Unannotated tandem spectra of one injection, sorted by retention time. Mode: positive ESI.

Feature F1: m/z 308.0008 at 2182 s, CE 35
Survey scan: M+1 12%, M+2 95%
174.956:8 201.987:30 208.093:8 209.095:9 244.059:84 245.137:11 265.947:47 279.997:100

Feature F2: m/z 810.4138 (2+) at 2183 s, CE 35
665.828:7 666.471:8 679.856:32 680.523:23 722.553:12 736.586:100 737.465:8 788.137:15 793.173:7 1065.466:8 1164.506:15 1165.596:10 1221.525:6 1222.548:5

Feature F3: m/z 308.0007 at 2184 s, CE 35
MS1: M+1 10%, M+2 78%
174.991:9 202.004:31 208.059:7 209.160:10 244.058:90 245.066:13 265.947:50 280.009:100

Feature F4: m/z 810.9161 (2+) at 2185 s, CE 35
665.862:10 666.512:7 679.821:29 680.470:29 722.363:8 723.069:8 727.678:4 736.581:100 737.471:9 788.217:19 793.169:9 801.625:4 1065.480:8 1164.520:17 1165.543:8 1221.585:7 1222.575:5

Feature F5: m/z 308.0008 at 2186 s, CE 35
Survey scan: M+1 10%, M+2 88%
174.927:9 201.986:27 208.075:7 209.161:9 244.038:86 245.058:12 265.946:48 280.033:100

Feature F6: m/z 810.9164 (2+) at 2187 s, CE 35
666.096:14 680.043:51 680.919:5 722.619:14 727.720:6 736.552:100 737.423:9 788.144:18 792.916:4 793.650:7 994.443:4 1065.462:7 1164.524:16 1165.571:9 1221.595:6

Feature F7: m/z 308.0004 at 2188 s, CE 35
175.072:9 201.990:30 208.087:8 209.174:9 244.081:93 245.141:14 265.935:51 280.016:100

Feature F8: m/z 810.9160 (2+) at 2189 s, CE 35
308.186:4 666.054:21 679.826:50 680.494:34 722.622:20 727.753:8 736.381:100 736.984:69 788.113:27 792.799:7 793.563:14 994.416:6 1065.459:13 1066.454:6 1164.512:27 1165.574:16 1221.530:12 1222.602:8

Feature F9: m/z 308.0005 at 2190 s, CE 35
175.050:9 202.043:29 208.078:8 209.092:9 244.069:93 245.074:12 265.944:52 279.999:100

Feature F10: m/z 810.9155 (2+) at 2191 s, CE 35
666.115:11 679.860:36 680.496:22 722.631:13 736.576:100 737.453:7 788.091:19 793.565:8 994.420:4 1065.505:8 1164.533:17 1165.572:10 1221.599:7 1222.671:4

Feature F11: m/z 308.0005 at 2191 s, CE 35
174.996:10 201.983:29 208.111:8 209.165:8 244.064:91 245.091:13 265.939:50 279.995:100

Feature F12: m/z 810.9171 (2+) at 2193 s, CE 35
666.074:22 680.058:86 681.059:7 722.426:13 723.039:12 727.680:9 736.394:100 736.998:70 788.089:30 789.002:5 792.756:4 793.594:13 801.663:6 994.465:7 1065.483:13 1066.518:6 1164.493:26 1165.539:15 1221.535:12 1222.635:7

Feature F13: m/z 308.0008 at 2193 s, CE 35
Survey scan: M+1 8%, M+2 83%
175.007:9 201.992:30 208.122:8 209.182:9 244.064:91 245.067:13 265.960:48 280.010:100

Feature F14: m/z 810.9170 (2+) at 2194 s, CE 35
665.878:10 666.509:8 680.061:54 681.032:5 722.621:14 727.831:6 736.594:100 737.461:7 788.129:19 793.421:5 994.412:4 1065.492:8 1164.546:17 1165.563:9 1221.561:8 1222.556:5

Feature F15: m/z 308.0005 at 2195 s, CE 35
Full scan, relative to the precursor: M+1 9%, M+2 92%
174.991:9 201.983:29 208.070:8 209.079:10 244.064:89 245.125:13 265.938:51 280.010:100

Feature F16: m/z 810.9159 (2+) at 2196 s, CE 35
308.220:5 666.046:25 679.802:51 680.462:44 722.373:13 723.076:10 727.709:10 736.341:100 737.020:80 787.944:25 788.611:14 792.817:7 793.714:10 801.723:8 994.445:8 995.486:5 1065.490:11 1066.521:7 1164.486:28 1165.576:18 1221.589:11 1222.697:7

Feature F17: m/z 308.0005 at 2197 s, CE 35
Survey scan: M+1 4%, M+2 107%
174.981:8 202.068:31 208.087:8 209.101:9 244.050:95 245.064:13 265.938:54 279.988:100

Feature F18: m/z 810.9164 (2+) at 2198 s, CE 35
665.863:10 666.532:6 680.063:54 681.032:5 722.695:17 727.726:5 736.567:100 737.470:7 788.113:17 793.661:8 1065.463:6 1066.398:4 1164.544:17 1165.569:9 1221.520:8 1222.583:5

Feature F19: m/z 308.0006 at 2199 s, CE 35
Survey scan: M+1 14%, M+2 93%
175.074:9 201.977:28 208.090:7 209.162:10 244.040:91 245.058:13 265.947:52 279.996:100

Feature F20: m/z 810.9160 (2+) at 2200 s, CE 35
666.070:14 679.874:37 680.484:21 722.645:16 727.725:4 736.577:100 737.457:8 788.122:18 793.195:8 794.036:5 994.461:4 1065.504:8 1164.510:17 1165.532:10 1221.533:9 1222.637:5

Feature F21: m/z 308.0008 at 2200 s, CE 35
175.026:9 201.966:28 208.087:8 209.173:9 244.049:90 245.065:12 265.939:52 280.020:100

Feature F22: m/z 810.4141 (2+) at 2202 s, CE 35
666.057:13 679.830:27 680.486:27 722.612:13 727.668:5 736.570:100 737.453:7 788.206:22 793.643:8 801.603:5 994.469:5 1065.505:7 1164.515:16 1165.533:10 1221.554:7 1222.577:4

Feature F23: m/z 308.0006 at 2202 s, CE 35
175.007:9 202.062:30 208.080:9 209.132:9 244.070:88 245.057:12 265.939:52 280.026:100

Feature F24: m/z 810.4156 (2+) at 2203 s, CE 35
666.070:15 680.068:55 681.028:4 722.612:14 736.574:100 737.412:11 787.850:9 788.488:13 793.092:9 801.723:6 994.465:5 1065.508:8 1164.590:17 1165.594:9 1221.555:8 1222.548:4

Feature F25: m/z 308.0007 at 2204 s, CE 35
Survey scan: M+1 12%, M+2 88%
131.049:4 174.988:8 201.988:28 208.060:8 209.081:9 244.056:88 245.130:12 265.992:52 280.009:100

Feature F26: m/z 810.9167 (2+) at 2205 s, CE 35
666.049:14 680.084:50 680.988:5 722.586:14 728.076:6 736.604:100 737.468:8 787.912:10 788.550:9 793.555:7 1065.548:6 1066.490:4 1164.545:15 1165.549:10 1221.529:7

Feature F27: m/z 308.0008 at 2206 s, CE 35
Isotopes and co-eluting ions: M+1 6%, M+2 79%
131.062:7 175.107:9 201.984:30 208.093:7 209.079:9 244.041:89 245.076:12 265.953:46 279.982:100

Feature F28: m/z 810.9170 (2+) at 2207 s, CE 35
666.084:14 680.077:48 722.655:13 727.700:5 736.608:100 737.455:9 788.146:17 793.137:8 994.437:5 1065.528:8 1066.553:4 1164.526:17 1165.547:9 1221.568:7

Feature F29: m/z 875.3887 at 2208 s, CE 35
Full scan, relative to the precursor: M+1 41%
363.108:19 527.268:19 535.205:18 547.356:37 605.274:22 631.277:64 647.282:38 661.252:21 689.470:40 690.323:44 703.307:36 731.352:41 745.355:36 759.352:18 773.390:100 774.369:62 787.384:17 813.402:22 815.481:35 829.343:30 857.352:95 858.413:18

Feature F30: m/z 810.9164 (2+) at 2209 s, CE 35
665.752:9 666.464:7 679.777:33 680.385:23 681.049:6 722.617:14 727.749:6 736.567:100 737.402:11 787.868:13 788.540:11 793.542:9 801.631:4 1065.425:7 1066.525:4 1164.521:19 1165.556:10 1221.544:7 1222.555:5

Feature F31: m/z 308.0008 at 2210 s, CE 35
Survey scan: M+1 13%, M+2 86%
131.066:11 174.995:9 201.963:29 208.090:7 209.106:9 244.022:90 245.049:13 266.017:53 279.994:100

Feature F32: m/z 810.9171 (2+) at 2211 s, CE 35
308.198:4 665.841:19 666.576:13 679.771:59 680.493:46 722.370:15 723.059:16 727.852:13 736.304:100 736.971:90 788.089:35 789.022:6 792.779:7 793.595:15 801.625:7 994.466:7 1065.480:14 1066.492:8 1164.553:36 1165.575:15 1221.597:12 1222.545:8

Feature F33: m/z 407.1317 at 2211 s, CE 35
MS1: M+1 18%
245.082:100

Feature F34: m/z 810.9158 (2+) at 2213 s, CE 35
665.867:16 666.524:11 680.119:90 722.602:25 728.022:7 736.389:100 736.993:71 788.073:29 792.831:5 793.559:12 801.691:8 994.450:6 1065.474:11 1066.480:7 1164.512:27 1165.533:15 1221.586:13 1222.618:7

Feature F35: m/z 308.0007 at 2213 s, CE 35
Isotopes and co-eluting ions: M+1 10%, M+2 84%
131.086:10 174.985:9 201.980:29 208.096:8 209.170:10 244.057:87 245.101:12 265.941:52 279.967:100

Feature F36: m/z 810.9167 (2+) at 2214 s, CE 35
665.880:14 666.504:13 679.797:51 680.478:43 722.363:12 723.019:12 727.753:8 736.366:100 736.997:74 787.920:19 788.624:17 793.566:12 801.655:6 994.486:6 1065.462:13 1066.548:7 1164.504:27 1165.552:14 1221.589:12 1222.586:6

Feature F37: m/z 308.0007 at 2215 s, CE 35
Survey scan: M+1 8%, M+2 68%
131.047:6 174.967:8 202.071:28 208.074:8 209.112:10 244.039:85 245.073:13 265.957:51 280.000:100

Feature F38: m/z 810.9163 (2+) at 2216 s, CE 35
665.855:15 666.636:12 679.796:52 680.480:46 722.651:26 727.653:6 736.380:100 736.999:76 788.091:29 788.917:5 793.023:8 793.790:9 801.516:6 994.471:6 1065.525:11 1066.597:7 1164.535:27 1165.533:15 1221.562:10 1222.555:8

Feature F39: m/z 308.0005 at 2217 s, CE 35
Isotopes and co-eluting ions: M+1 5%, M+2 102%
175.010:9 201.982:29 208.099:8 209.197:9 244.036:91 245.052:12 265.970:51 280.015:100

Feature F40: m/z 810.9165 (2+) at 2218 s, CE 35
308.177:5 665.862:14 666.514:14 679.776:53 680.461:48 722.365:13 723.058:12 727.709:9 736.312:100 736.966:85 788.158:32 792.855:8 793.636:12 801.655:6 994.477:8 1065.450:14 1066.499:7 1164.517:30 1165.566:18 1221.533:14 1222.621:6

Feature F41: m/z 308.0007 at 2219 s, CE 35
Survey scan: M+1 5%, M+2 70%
175.071:8 202.009:29 208.074:8 209.180:9 244.021:92 245.138:13 265.987:48 280.018:100

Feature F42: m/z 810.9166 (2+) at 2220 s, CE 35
666.068:14 680.074:50 681.050:5 722.616:14 727.719:4 736.598:100 737.474:9 788.093:14 793.578:8 1065.475:8 1164.559:17 1165.516:11 1221.574:7 1222.593:4

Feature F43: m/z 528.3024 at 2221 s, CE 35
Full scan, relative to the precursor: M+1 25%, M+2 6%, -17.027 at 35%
366.165:9 383.805:8 396.309:12 397.216:18 415.142:18 442.397:6 446.476:6 455.315:6 466.212:11 468.329:6 484.244:100 492.387:7 496.147:10 499.196:6 500.310:11 504.072:9 504.731:7 510.447:41 511.438:10 512.915:8 514.164:13 520.393:9

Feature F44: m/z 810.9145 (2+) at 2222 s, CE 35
666.094:16 679.823:35 680.464:29 722.465:10 723.161:5 727.694:5 736.598:100 737.451:9 787.857:11 788.515:10 793.247:9 793.988:5 994.431:5 1065.480:8 1066.540:5 1164.511:18 1165.550:11 1221.555:8 1222.568:5

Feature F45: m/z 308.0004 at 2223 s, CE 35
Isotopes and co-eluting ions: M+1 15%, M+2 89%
175.097:8 202.040:27 208.089:7 209.126:10 244.020:86 245.125:12 265.949:45 279.999:100

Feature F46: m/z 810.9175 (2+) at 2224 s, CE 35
666.067:14 679.819:27 680.461:24 722.648:13 727.662:5 736.579:100 737.473:9 788.072:18 793.379:6 1065.489:8 1164.519:16 1165.550:9 1221.560:7

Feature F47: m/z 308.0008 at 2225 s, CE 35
175.054:8 201.991:29 208.042:8 209.131:8 244.057:89 245.061:12 266.000:49 280.067:100

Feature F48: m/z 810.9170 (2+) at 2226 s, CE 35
308.202:5 665.886:16 666.496:11 679.779:60 680.497:41 722.583:23 727.695:9 736.323:100 736.971:91 788.101:34 788.984:4 793.206:14 793.995:7 801.676:7 994.408:8 995.557:4 1065.484:17 1066.485:7 1164.516:31 1165.578:18 1221.559:13 1222.557:9

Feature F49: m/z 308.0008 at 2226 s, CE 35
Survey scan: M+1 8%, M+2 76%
175.009:9 201.975:28 208.091:7 209.149:10 244.048:89 245.066:13 265.941:45 280.001:100

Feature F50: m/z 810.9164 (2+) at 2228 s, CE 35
666.084:20 680.064:74 680.937:8 722.576:21 728.112:7 736.393:100 737.003:66 788.129:24 793.629:11 801.682:5 994.407:6 1065.499:12 1066.547:5 1164.534:24 1165.559:14 1221.573:11 1222.593:6

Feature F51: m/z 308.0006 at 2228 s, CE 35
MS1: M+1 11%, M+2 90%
175.018:10 201.982:30 208.057:7 209.089:9 244.061:90 245.145:13 265.918:50 279.987:100

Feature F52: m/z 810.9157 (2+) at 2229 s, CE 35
666.104:16 680.084:54 681.031:5 722.640:14 736.586:100 737.444:8 788.103:18 793.270:8 794.035:5 801.792:4 1065.463:8 1066.469:4 1164.525:19 1165.568:10 1221.576:8 1222.553:5

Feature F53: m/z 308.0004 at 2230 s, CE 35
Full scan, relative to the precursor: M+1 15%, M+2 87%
175.029:9 201.992:29 208.076:7 209.144:10 244.063:89 245.055:13 265.945:51 280.006:100

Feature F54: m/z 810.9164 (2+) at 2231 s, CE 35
665.846:11 666.500:12 679.793:52 680.460:41 722.367:13 723.023:11 727.676:8 736.341:100 737.011:73 787.905:18 788.650:15 793.217:13 801.735:6 994.476:6 1065.492:13 1066.503:5 1164.525:30 1165.557:15 1221.601:11 1222.594:9

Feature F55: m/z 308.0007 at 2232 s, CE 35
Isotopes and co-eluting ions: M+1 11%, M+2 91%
175.022:8 202.000:30 208.078:8 209.166:10 244.052:90 245.054:13 265.940:48 280.012:100

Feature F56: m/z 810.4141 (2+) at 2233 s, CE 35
665.864:8 666.497:7 679.870:33 680.501:22 722.388:8 723.039:7 727.733:5 736.580:100 737.452:6 788.131:18 793.677:7 994.380:4 1065.495:8 1164.528:17 1165.546:9 1221.543:7 1222.537:4

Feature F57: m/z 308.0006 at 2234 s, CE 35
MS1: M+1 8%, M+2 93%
174.944:9 201.980:30 208.083:8 209.158:10 244.067:87 245.082:13 265.927:51 279.978:100

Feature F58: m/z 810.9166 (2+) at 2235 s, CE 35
666.064:13 679.818:31 680.449:23 722.661:16 727.619:5 736.601:100 737.456:7 787.893:9 788.520:8 793.138:8 1065.464:7 1164.534:18 1165.577:9 1221.578:8 1222.579:5

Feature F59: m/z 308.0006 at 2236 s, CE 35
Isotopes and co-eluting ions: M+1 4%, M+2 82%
174.966:9 202.065:29 208.075:7 209.076:9 244.060:91 245.062:13 265.952:48 280.027:100

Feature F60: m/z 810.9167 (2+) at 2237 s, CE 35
666.082:25 679.809:47 680.464:44 722.539:27 727.817:9 736.376:100 737.012:73 787.893:16 788.550:14 793.211:12 793.925:5 801.730:5 994.508:6 1065.544:11 1066.512:6 1164.505:25 1165.551:16 1221.556:11 1222.587:8

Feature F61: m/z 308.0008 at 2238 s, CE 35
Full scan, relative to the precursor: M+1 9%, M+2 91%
175.058:9 201.980:29 208.092:9 209.090:10 244.064:86 245.077:13 265.933:51 280.083:100

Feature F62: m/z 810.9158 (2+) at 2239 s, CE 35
666.107:13 680.061:51 722.393:8 723.007:7 727.753:6 736.562:100 737.466:6 787.882:10 788.518:9 793.602:7 1065.474:7 1164.516:17 1165.561:10 1221.571:7 1222.610:4

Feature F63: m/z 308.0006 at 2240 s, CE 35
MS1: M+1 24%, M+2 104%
174.984:9 201.976:28 208.054:8 209.172:9 244.023:93 245.029:12 265.944:52 279.989:100

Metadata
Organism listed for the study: Eucommia ulmoides
Mass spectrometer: LTQ-FT (Thermo Fisher Scientific)
This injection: isolate: KDRI2022_SE33_EU0001; tissue: leaf; organism: Eucommia ulmoides
Dataset: Eucommia ulmoides leaf metabolite analysis
